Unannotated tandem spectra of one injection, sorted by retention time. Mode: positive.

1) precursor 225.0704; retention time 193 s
mz  I(rel)
152.050  3
153.049  3
171.072  4
179.060  100
180.066  18
181.070  4
182.091  4
197.078  5
207.058  23
208.063  6

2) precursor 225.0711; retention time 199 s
mz  I(rel)
152.051  13
170.056  6
179.060  100
180.066  32
181.068  5
197.082  4
207.057  35
208.058  12
225.067  17

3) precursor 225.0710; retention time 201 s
mz  I(rel)
152.050  9
153.049  4
159.068  6
170.060  5
171.058  4
179.061  100
180.063  30
181.074  5
197.068  7
198.073  4
207.055  43
208.057  7
225.069  15

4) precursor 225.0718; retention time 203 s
mz  I(rel)
152.050  12
153.049  4
170.058  4
171.055  4
179.061  100
180.065  22
197.072  6
207.054  33
208.058  6

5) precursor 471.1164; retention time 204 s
mz  I(rel)
207.049  3
225.067  4
244.139  4
247.048  100
247.923  3
248.051  23
249.047  7
253.045  10

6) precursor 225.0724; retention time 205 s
mz  I(rel)
152.050  11
153.046  5
171.057  3
179.061  100
180.065  19
197.071  5
207.056  37
208.058  6

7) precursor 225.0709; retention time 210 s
mz  I(rel)
117.933  4
152.046  12
170.054  5
179.059  100
180.066  87
181.068  10
184.060  12
185.079  5
197.063  12
198.077  4
207.053  18
208.064  7
212.059  8
225.069  19

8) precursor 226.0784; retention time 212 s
mz  I(rel)
130.044  8
152.057  9
153.058  13
172.082  6
179.062  100
180.069  65
181.062  20
184.057  9
197.060  8
207.059  30
208.062  7
212.058  12
213.067  5

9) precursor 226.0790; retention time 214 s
mz  I(rel)
98.960  4
153.053  10
156.068  5
159.068  3
171.055  4
179.060  62
180.068  100
181.083  10
182.082  7
196.059  4
207.051  12
208.056  6
212.058  13

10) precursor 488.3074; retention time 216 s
mz  I(rel)
160.123  35
196.077  25
206.073  32
339.277  23
413.266  100
414.288  23
432.890  29
436.252  23
464.191  24
470.287  25
471.084  26
472.302  22

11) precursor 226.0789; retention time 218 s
mz  I(rel)
152.049  3
153.054  4
171.056  3
179.061  66
180.069  100
181.074  28
184.061  10
197.078  4
208.061  8
212.060  11
213.087  8

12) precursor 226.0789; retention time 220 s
mz  I(rel)
141.101  7
144.046  4
152.049  12
153.055  16
154.061  5
158.066  5
170.061  4
179.059  67
180.067  100
181.072  27
184.066  12
196.060  4
197.070  5
207.045  5
208.059  8
212.060  18

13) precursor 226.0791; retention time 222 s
mz  I(rel)
152.049  11
153.055  5
154.060  7
160.011  4
170.057  3
179.061  76
180.069  100
181.074  13
182.083  5
184.059  5
185.056  5
196.060  6
207.045  6
208.069  7
212.062  8
213.059  4

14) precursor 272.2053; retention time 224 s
mz  I(rel)
120.060  4
132.080  4
159.068  32
160.067  17
168.084  4
172.076  25
173.088  4
174.053  4
175.067  18
184.075  48
185.086  26
186.083  4
187.096  4
188.074  5
198.089  11
212.111  4
225.087  8
255.077  7
261.047  4
268.160  4
270.185  54
272.203  100

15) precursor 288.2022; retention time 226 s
mz  I(rel)
145.050  7
156.076  4
158.059  8
159.066  27
160.074  14
172.075  13
176.067  3
184.074  11
185.075  5
186.084  6
198.089  5
240.142  3
270.186  100
271.188  16
272.185  4
286.183  7

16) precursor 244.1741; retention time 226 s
mz  I(rel)
104.046  11
122.066  7
130.066  17
145.053  8
158.057  18
159.066  100
160.068  8
161.074  7
162.065  6
172.074  17
173.079  5
175.063  9
184.075  54
185.083  22
186.088  9
200.105  8
211.118  7
228.022  6
242.154  30

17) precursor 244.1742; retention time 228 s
mz  I(rel)
130.066  7
132.088  3
133.049  7
158.060  11
159.067  36
160.074  25
168.084  3
172.076  8
175.061  8
182.909  7
184.080  11
185.085  7
186.056  11
198.091  3
212.073  4
226.101  3
242.153  30
244.172  100

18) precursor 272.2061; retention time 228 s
mz  I(rel)
110.924  5
145.058  6
158.059  18
159.068  100
160.074  22
172.078  12
173.075  5
173.155  9
175.055  10
176.069  5
183.073  5
184.073  46
185.083  25
186.093  32
188.065  6
198.085  5
200.094  9
213.114  6
214.158  6
270.187  78

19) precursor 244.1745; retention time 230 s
mz  I(rel)
106.065  5
113.110  6
130.066  7
131.079  6
132.044  10
145.050  7
159.069  100
160.073  19
166.061  8
169.061  4
170.057  13
172.076  33
173.077  16
174.045  6
175.114  8
183.073  6
184.078  56
185.080  52
186.081  18
188.074  6
198.099  17
199.095  6
200.033  5
238.950  4
242.154  72

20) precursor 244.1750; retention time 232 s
mz  I(rel)
130.063  4
159.068  100
160.071  13
172.075  33
173.083  5
184.078  4
242.155  8

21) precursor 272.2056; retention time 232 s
mz  I(rel)
92.066  3
117.076  2
120.046  2
130.066  3
141.078  2
144.046  3
145.057  3
146.057  3
147.068  3
156.076  3
159.070  52
160.076  13
168.085  10
172.077  22
173.079  12
174.059  3
175.053  10
184.075  41
185.076  7
186.090  6
198.093  6
203.928  3
214.115  3
215.119  2
256.259  3
270.186  69
272.202  100

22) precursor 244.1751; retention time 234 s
mz  I(rel)
114.156  3
130.066  7
145.050  3
146.065  7
159.068  100
160.075  11
161.079  6
162.073  5
168.076  4
170.056  4
172.076  53
173.082  20
175.064  3
184.074  15
185.079  7
186.057  15
187.087  4
188.091  7
194.865  3
200.075  6
202.082  3
215.082  3
231.171  3

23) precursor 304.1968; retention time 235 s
mz  I(rel)
129.072  6
130.066  6
147.068  4
158.058  15
159.066  24
160.071  7
162.049  4
172.077  12
174.051  7
175.063  10
176.070  12
181.060  4
184.072  24
185.079  10
198.087  12
199.082  4
200.069  5
200.132  5
212.110  10
216.065  4
224.107  6
228.061  4
268.176  4
286.180  100
287.184  21
288.189  4
302.183  7
304.194  9

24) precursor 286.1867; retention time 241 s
mz  I(rel)
110.073  11
130.066  37
146.057  23
147.068  37
149.077  11
158.062  17
159.070  100
162.057  55
172.082  27
174.053  20
175.061  35
176.068  25
183.063  22
184.076  74
185.085  10
186.071  13
188.071  25
196.072  15
197.078  18
198.091  39
199.098  30
212.105  17
216.093  10
226.120  11
240.138  10
241.142  17
268.177  15
270.180  11

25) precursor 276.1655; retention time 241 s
mz  I(rel)
133.049  7
146.065  9
147.053  7
158.057  7
159.067  42
160.063  8
162.049  14
172.074  8
175.060  57
176.069  8
186.090  15
188.068  18
189.080  7
198.091  8
202.076  9
203.101  10
272.183  5
273.189  15
274.184  100
276.167  33

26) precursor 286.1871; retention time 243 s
mz  I(rel)
105.043  18
106.091  9
118.071  9
130.059  9
144.046  9
145.050  20
158.061  38
159.068  81
160.072  19
162.053  27
166.057  10
170.056  16
172.072  19
173.087  16
175.060  32
183.067  26
184.073  100
186.085  17
188.070  21
198.093  69
199.097  14
204.111  9
214.098  12
226.123  9
241.291  13
268.173  12
270.188  16
284.198  19

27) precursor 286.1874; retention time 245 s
mz  I(rel)
146.057  11
158.060  54
159.068  100
160.070  33
162.060  16
163.052  10
166.074  9
171.061  10
172.078  44
174.053  15
175.063  55
182.091  10
183.072  18
184.074  62
185.083  13
186.082  10
187.053  13
188.072  34
198.092  53
199.096  11
200.070  10
201.072  10
210.092  12
226.127  13
240.140  11
268.171  21
270.190  15
284.203  30

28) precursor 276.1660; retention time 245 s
mz  I(rel)
130.066  5
132.044  6
133.042  7
134.058  5
146.063  14
147.073  9
148.075  6
159.067  29
160.047  20
162.055  11
172.074  20
174.066  7
175.064  82
176.062  20
178.051  9
184.081  5
185.079  9
186.101  9
187.093  6
188.073  44
189.076  10
202.086  33
203.101  6
242.163  7
256.178  6
273.205  31
274.183  100
276.164  39

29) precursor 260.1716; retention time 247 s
mz  I(rel)
146.061  13
147.067  19
175.064  100
176.067  12
186.055  6
188.072  19
189.076  6
258.174  4

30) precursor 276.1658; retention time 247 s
mz  I(rel)
146.064  12
147.070  10
148.072  10
158.090  6
159.064  18
160.075  6
161.044  5
172.075  8
173.071  10
174.064  11
174.985  3
175.061  72
176.068  27
186.087  13
188.074  18
189.081  5
192.073  4
200.101  5
202.086  10
203.083  6
218.132  5
230.127  6
259.166  5
273.211  4
274.186  100
274.328  3
276.164  19

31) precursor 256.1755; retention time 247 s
mz  I(rel)
146.059  48
158.065  17
159.069  65
161.093  25
172.073  93
173.084  18
175.062  80
176.067  21
183.073  19
184.076  70
185.089  19
186.055  100
188.071  15
199.106  25
200.077  43
201.072  26
202.085  35
212.167  17
216.103  26

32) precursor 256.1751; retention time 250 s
mz  I(rel)
104.052  7
131.071  8
142.063  7
146.065  6
147.068  8
159.068  44
160.083  7
168.079  16
172.074  51
174.061  6
175.061  100
176.066  7
184.075  76
185.081  43
186.055  47
187.058  8
188.070  37
190.793  7
198.089  8
200.069  7
202.085  10
227.051  11

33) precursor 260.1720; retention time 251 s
mz  I(rel)
146.062  8
147.067  21
159.069  3
172.076  3
175.063  100
176.067  14
186.057  4
188.070  18
189.076  4
258.181  9

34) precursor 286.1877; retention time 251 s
mz  I(rel)
130.063  12
132.043  9
158.058  37
159.065  55
160.074  9
162.057  30
168.078  7
172.076  36
173.089  6
174.053  14
175.061  23
176.069  8
183.066  23
184.076  46
185.084  14
186.078  12
188.069  13
196.071  7
198.091  100
199.095  24
200.072  25
202.086  7
210.090  12
212.104  14
214.115  8
240.136  13
244.167  7
284.202  11

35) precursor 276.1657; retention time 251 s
mz  I(rel)
146.059  10
147.070  6
159.067  8
160.077  5
162.056  5
163.056  4
172.076  9
173.078  3
175.064  100
176.071  5
186.091  6
188.066  10
189.078  8
202.081  5
273.206  9
274.182  53

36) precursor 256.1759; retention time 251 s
mz  I(rel)
92.924  10
121.068  10
132.975  15
133.056  10
146.061  10
147.071  36
159.067  100
168.075  13
172.077  77
173.078  12
174.053  10
175.064  47
176.068  10
184.073  28
186.055  82
188.073  10
189.083  8
193.080  9
195.114  10
200.069  28
202.084  33
210.072  10
216.861  19
256.173  37

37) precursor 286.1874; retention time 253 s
mz  I(rel)
142.071  6
144.040  12
146.061  9
147.065  7
158.060  33
159.068  100
160.076  8
162.056  22
170.057  8
172.075  34
173.078  8
174.056  15
175.063  60
176.064  8
183.066  28
184.075  49
185.086  10
186.068  16
188.071  19
196.074  7
198.090  73
200.095  6
202.091  6
212.108  11
226.123  8
240.137  10
254.153  8
284.202  17

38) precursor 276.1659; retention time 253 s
mz  I(rel)
146.061  5
147.070  12
158.062  4
159.067  21
160.071  8
162.054  14
172.074  8
173.073  5
174.063  4
175.063  100
176.067  14
178.049  4
186.091  7
188.069  24
189.077  9
202.086  17
216.098  3
230.120  3
273.208  8
274.183  63

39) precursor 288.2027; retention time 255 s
mz  I(rel)
130.071  5
144.048  6
146.056  5
147.068  12
155.068  5
156.078  5
158.061  14
159.067  100
160.074  23
162.055  32
172.078  18
173.078  9
174.056  7
175.062  37
176.066  14
183.070  8
184.072  27
185.080  13
186.084  15
188.073  13
197.087  4
198.090  35
199.096  9
200.089  5
212.104  6
226.129  6
240.134  5
286.183  72

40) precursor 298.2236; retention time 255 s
mz  I(rel)
123.118  19
144.046  24
145.073  20
156.076  26
158.057  26
158.161  29
159.066  99
160.107  32
168.084  33
172.077  100
173.089  26
175.064  18
175.139  19
184.070  20
185.076  46
186.051  34
188.070  14
208.119  15
212.101  36
216.046  16
228.128  39
241.172  24
296.189  10

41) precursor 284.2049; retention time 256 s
mz  I(rel)
132.051  6
146.063  6
158.062  17
159.069  82
160.077  11
162.053  20
168.084  10
172.073  54
173.083  13
174.053  16
175.062  29
176.070  21
183.068  27
184.073  48
185.074  19
186.060  39
188.071  11
196.087  7
197.087  7
198.092  100
199.091  11
200.069  6
202.085  11
212.107  32
240.139  12
241.142  14
252.133  7
268.174  12

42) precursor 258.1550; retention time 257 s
mz  I(rel)
144.038  3
146.061  15
147.068  16
158.057  3
174.051  5
175.062  75
176.070  8
186.055  100
187.059  15
188.070  19
189.081  7
200.070  13
201.079  5
202.084  6

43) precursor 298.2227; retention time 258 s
mz  I(rel)
144.092  20
159.069  71
160.070  19
162.050  20
163.904  12
170.065  12
172.077  100
173.089  13
183.064  32
185.087  13
188.070  13
199.088  34
210.090  14
212.101  14
296.229  13

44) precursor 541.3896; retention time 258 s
mz  I(rel)
185.085  4
186.086  7
212.101  5
233.853  4
258.150  3
270.185  100
271.189  25
272.202  72
273.202  15
286.171  4
292.160  3
309.034  3
326.220  4
341.264  3
371.227  4
437.185  4

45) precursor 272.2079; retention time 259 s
mz  I(rel)
159.069  100
160.074  12
168.080  7
172.077  47
173.081  12
184.077  78
185.082  36
186.090  14
198.092  6
270.186  89

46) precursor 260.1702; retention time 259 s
mz  I(rel)
104.046  4
146.059  10
147.069  9
148.067  3
148.844  3
160.075  5
161.077  5
162.049  11
171.064  3
174.058  4
175.063  100
176.066  22
176.873  3
186.056  55
187.056  22
188.070  34
189.068  6
200.084  6
201.076  5
202.083  9
258.147  32

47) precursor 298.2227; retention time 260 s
mz  I(rel)
130.074  16
145.050  14
159.070  100
160.069  12
161.077  6
168.076  6
169.094  7
172.073  61
173.090  18
176.077  6
183.065  4
184.083  15
186.067  8
196.072  8
197.087  6
198.084  9
199.101  9
210.094  8
211.105  7
214.130  10
292.880  10
296.211  19

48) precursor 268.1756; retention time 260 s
mz  I(rel)
159.068  44
168.081  10
172.077  20
173.082  4
184.076  100
185.083  51
186.091  11
198.090  13

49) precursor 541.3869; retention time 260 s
mz  I(rel)
197.177  3
270.186  100
271.190  21
272.200  57
273.200  18
376.268  6

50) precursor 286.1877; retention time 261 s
mz  I(rel)
144.047  4
146.060  13
156.081  5
158.060  22
159.068  59
160.074  10
162.055  17
171.067  5
172.077  24
173.079  5
174.057  8
175.062  18
176.071  6
183.069  20
184.076  76
185.082  20
186.068  10
188.071  6
197.084  4
198.092  100
199.095  18
200.098  4
212.107  10
226.122  12
227.130  4
240.141  10
268.171  4
284.201  4

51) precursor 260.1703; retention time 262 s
mz  I(rel)
117.062  6
117.995  5
118.071  5
119.071  5
134.091  4
146.061  22
147.062  17
162.063  4
163.057  6
172.080  9
174.053  5
175.063  100
176.067  18
177.085  6
185.114  5
186.058  41
187.054  15
188.069  25
189.079  10
190.082  9
191.896  6
200.072  10
202.094  4
213.115  4
226.792  4
229.034  7
252.022  5
258.147  23

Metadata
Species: Pseudomonas aeruginosa
Acquired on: microTOF LC
Preparation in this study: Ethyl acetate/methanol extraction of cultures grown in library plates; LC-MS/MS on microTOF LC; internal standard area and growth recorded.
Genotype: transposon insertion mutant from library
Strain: PA14
Extract: ethyl acetate/methanol
Study: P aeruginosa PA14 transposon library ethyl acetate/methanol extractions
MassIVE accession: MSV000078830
